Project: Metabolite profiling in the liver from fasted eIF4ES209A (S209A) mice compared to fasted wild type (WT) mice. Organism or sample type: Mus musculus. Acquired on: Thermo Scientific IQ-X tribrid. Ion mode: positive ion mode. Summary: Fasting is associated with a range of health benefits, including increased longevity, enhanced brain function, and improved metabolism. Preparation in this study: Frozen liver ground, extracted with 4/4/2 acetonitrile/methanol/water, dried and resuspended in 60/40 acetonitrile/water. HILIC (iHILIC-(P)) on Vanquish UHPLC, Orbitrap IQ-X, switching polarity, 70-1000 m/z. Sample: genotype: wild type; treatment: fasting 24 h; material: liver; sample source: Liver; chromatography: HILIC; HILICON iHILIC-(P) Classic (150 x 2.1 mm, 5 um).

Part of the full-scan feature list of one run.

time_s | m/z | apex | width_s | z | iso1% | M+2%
495 | 130.050 | 2.0e6 | 30 | - | - | -
497 | 345.035 | 1.4e6 | 7 | 1 | 6 | -
498 | 173.021 | 1.0e7 | 9 | 1 | 3 | 1
498 | 205.082 | 9.3e6 | 9 | 1 | 7 | 1
498 | 98.984 | 3.4e6 | 9 | - | - | -
498 | 231.098 | 1.1e6 | 9 | 1 | 8 | -
498 | 457.169 | 8.3e5 | 9 | 1 | 23 | 10
500 | 497.058 | 1.5e6 | 7 | 1 | 16 | -
501 | 333.141 | 7.4e6 | 9 | 1 | 12 | 2
501 | 470.145 | 2.4e6 | 9 | 1 | 18 | 4
501 | 176.067 | 1.5e6 | 7 | 1 | 5 | -
501 | 335.064 | 8.8e5 | 9 | 1 | 13 | -
501 | 196.074 | 8.0e5 | 9 | 1 | 6 | -
503 | 325.044 | 9.3e6 | 9 | 1 | 10 | 2
503 | 97.028 | 1.9e6 | 9 | 1 | 5 | -
503 | 649.080 | 1.4e6 | 6 | 1 | 21 | 6
503 | 249.064 | 9.5e5 | 9 | 1 | 8 | -
506 | 489.116 | 9.2e6 | 8 | 1 | 15 | 3
506 | 164.074 | 1.3e6 | 8 | 1 | 8 | 5
506 | 102.055 | 8.5e5 | 9 | 1 | 4 | -
507 | 175.083 | 1.3e6 | 8 | 1 | 4 | -
510 | 354.140 | 1.1e6 | 23 | 1 | 15 | 3
512 | 204.087 | 9.5e6 | 9 | 1 | 8 | 1
512 | 186.076 | 4.6e6 | 9 | 1 | 8 | -
512 | 608.090 | 4.5e6 | 11 | 1 | 19 | 5
512 | 138.055 | 2.6e6 | 9 | 1 | 6 | -
512 | 144.066 | 9.3e5 | 9 | 1 | 7 | -
512 | 168.066 | 9.0e5 | 9 | 1 | 8 | -
515 | 353.113 | 2.5e6 | 8 | 1 | 11 | 3
515 | 212.044 | 2.4e6 | 8 | 1 | 4 | -
516 | 300.085 | 3.4e6 | 8 | 1 | 10 | 1
516 | 277.140 | 2.0e6 | 6 | 1 | 12 | -
516 | 104.071 | 1.6e6 | 35 | - | - | -
516 | 399.145 | 9.5e5 | 6 | 1 | 13 | -
516 | 202.108 | 8.1e5 | 8 | 1 | 9 | -
516 | 384.133 | 7.5e5 | 8 | 1 | 16 | -
516 | 114.066 | 7.1e5 | 9 | 1 | 4 | -
516 | 122.081 | 6.5e5 | 21 | - | - | -
518 | 326.127 | 2.4e6 | 8 | 1 | 13 | 4
521 | 218.066 | 1.2e6 | 8 | 1 | 7 | -
